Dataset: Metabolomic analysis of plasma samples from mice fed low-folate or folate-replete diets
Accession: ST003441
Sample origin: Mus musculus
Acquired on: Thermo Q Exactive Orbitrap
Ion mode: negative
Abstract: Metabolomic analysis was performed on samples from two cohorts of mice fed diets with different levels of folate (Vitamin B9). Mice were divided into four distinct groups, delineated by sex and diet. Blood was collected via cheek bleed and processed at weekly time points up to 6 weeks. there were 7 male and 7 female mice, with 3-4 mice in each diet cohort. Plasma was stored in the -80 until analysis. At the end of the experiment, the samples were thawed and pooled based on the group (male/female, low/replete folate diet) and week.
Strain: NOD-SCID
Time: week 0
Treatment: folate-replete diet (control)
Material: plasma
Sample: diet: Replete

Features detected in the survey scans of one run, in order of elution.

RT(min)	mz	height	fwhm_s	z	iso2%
11.32	289.116	6.1e4	8	-	-
11.34	388.967	1.9e5	12	-	-
11.34	203.104	7.8e4	11	-	-
11.34	466.944	7.8e4	12	-	-
11.34	239.004	6.9e4	12	-	-
11.34	176.944	6.1e4	19	-	-
11.34	328.938	5.6e4	8	-	-
11.34	480.830	3.7e4	66	-	-
11.34	833.523	3.3e4	57	-	-
11.34	316.982	3.1e4	18	-	-
11.34	117.056	3.1e4	34	-	-
11.36	310.989	1.2e5	14	-	-
11.36	228.997	8.0e4	13	-	-
11.36	256.896	7.7e4	63	-	-
11.36	387.971	5.2e4	14	-	-
11.36	157.012	4.1e4	11	-	-
11.36	309.993	3.7e4	9	-	-
11.38	152.987	1.5e5	11	-	-
11.38	194.906	1.1e5	43	-	-
11.38	426.891	5.5e4	32	-	-
11.38	317.100	4.9e4	9	-	-
11.38	274.907	4.2e4	68	-	-
11.38	356.100	3.3e4	12	-	-
11.40	189.052	1.1e5	13	-	-
11.40	403.148	9.1e4	9	-	-
11.40	214.940	6.4e4	63	-	-
11.40	192.920	5.4e4	62	-	-
11.40	176.021	4.7e4	11	-	-
11.40	223.047	4.5e4	9	-	-
11.40	182.997	3.7e4	13	-	-
11.40	338.871	3.5e4	29	-	-
11.42	236.911	9.8e4	38	-	-
11.44	261.008	2.0e5	17	-	-
11.44	158.945	1.0e5	75	-	-
11.44	231.088	7.3e4	19	-	-
11.44	241.981	7.2e4	11	-	-
11.44	316.888	3.8e4	35	-	-
11.44	104.036	3.8e4	11	-	-
11.44	264.909	3.1e4	58	-	-
11.46	218.911	3.3e4	56	-	-
11.46	307.996	3.2e4	57	-	-
11.46	272.884	3.2e4	35	-	-
11.48	139.007	2.3e5	51	-	-
11.48	196.867	9.3e4	209	-	-
11.48	314.889	9.0e4	33	-	-
11.48	201.136	7.9e4	17	-	-
11.48	861.557	6.1e4	85	-	-
11.48	332.111	5.3e4	9	-	-
11.48	310.131	3.3e4	83	-	-
11.50	241.060	1.1e5	19	-	-
11.50	360.870	5.3e4	48	-	-
11.50	857.525	3.6e4	68	1	-
11.50	411.091	3.3e4	30	-	-
11.52	259.023	3.1e5	12	1	-
11.52	885.557	3.0e5	89	-	-
11.52	175.037	6.9e4	9	-	-
11.52	210.932	5.8e4	62	-	-
11.52	337.001	4.0e4	8	-	-
11.52	450.067	3.1e4	11	-	-
11.54	132.031	7.6e4	12	-	-
11.54	383.100	6.2e4	17	1	-
11.54	203.057	5.4e4	30	-	-
11.54	567.026	3.6e4	12	-	-
11.56	429.089	2.8e5	11	1	13
11.56	447.064	2.3e5	13	1	-
11.56	523.059	6.5e4	13	-	-
11.56	285.074	6.4e4	11	-	-
11.56	545.042	5.5e4	13	-	-
11.56	589.006	3.6e4	11	-	-
11.56	862.560	3.1e4	82	-	-
11.58	428.086	3.8e5	13	-	-
11.58	469.046	1.1e5	11	-	-
11.58	554.139	4.4e4	9	-	-
11.60	184.986	1.6e5	20	-	-
11.60	303.084	1.2e5	12	-	-
11.60	432.093	8.7e4	13	-	-
11.60	286.913	5.5e4	65	-	-
11.60	226.943	4.4e4	11	-	-
11.60	304.062	4.2e4	12	-	-
11.60	451.071	3.2e4	6	-	-
11.61	144.031	5.8e4	12	-	-
11.61	309.081	3.6e4	27	-	-
11.63	275.089	3.8e5	10	1	-
11.63	188.021	1.3e5	12	-	-
11.63	90.019	7.8e4	19	-	-
11.65	96.978	1.5e5	71	-	-
11.65	310.903	1.5e5	58	-	-
11.65	372.068	4.2e4	14	-	-
11.67	886.560	1.8e5	88	1	-
11.67	324.130	4.6e4	11	-	-
11.67	414.877	3.6e4	49	-	-
11.67	145.099	3.1e4	35	-	-
11.67	328.157	3.1e4	35	-	-
11.69	370.870	5.5e4	61	-	-
11.71	296.123	6.0e4	12	-	-
11.71	390.042	4.4e4	11	-	-
11.71	438.848	3.8e4	57	-	-
11.71	372.119	3.0e4	8	-	-
11.73	209.031	2.6e5	14	1	-
11.73	351.058	2.4e5	12	1	-
